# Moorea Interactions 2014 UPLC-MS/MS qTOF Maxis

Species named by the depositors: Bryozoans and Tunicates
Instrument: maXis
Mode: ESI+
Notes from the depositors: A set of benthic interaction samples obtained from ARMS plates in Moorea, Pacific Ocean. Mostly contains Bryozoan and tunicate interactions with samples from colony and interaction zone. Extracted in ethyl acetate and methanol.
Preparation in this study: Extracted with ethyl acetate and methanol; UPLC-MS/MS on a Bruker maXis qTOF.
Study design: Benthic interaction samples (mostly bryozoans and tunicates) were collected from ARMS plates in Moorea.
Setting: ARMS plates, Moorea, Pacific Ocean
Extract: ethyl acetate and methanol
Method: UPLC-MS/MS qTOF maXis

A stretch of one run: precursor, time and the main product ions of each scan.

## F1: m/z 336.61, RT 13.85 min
129.81 (36), 223.79 (39), 230.48 (42), 248.57 (39), 276.50 (100), 309.46 (43), 312.46 (56), 315.41 (39), 330.73 (39), 336.68 (44)

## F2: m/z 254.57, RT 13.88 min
54.33 (38), 63.67 (40), 97.37 (45), 167.67 (46), 183.64 (52), 185.64 (54), 198.63 (36), 216.62 (100), 234.61 (89), 252.58 (87)

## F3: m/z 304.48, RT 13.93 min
61.96 (41), 106.93 (39), 200.65 (43), 209.67 (36), 227.55 (48), 242.56 (53), 245.54 (44), 260.53 (41), 263.52 (100), 264.52 (54)

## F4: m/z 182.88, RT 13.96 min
86.30 (47), 89.82 (53), 101.80 (47), 106.81 (51), 115.80 (58), 133.78 (100), 134.75 (86), 142.47 (56), 156.75 (54), 174.73 (81)

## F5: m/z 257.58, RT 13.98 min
139.79 (40), 198.62 (49), 198.63 (56), 203.64 (88), 208.62 (39), 216.62 (58), 234.60 (66), 236.60 (100), 252.58 (81), 254.58 (40)

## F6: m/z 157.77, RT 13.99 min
89.81 (38), 106.81 (28), 106.83 (30), 115.80 (41), 124.79 (78), 126.53 (28), 126.78 (27), 134.78 (28), 135.74 (30), 142.77 (100)
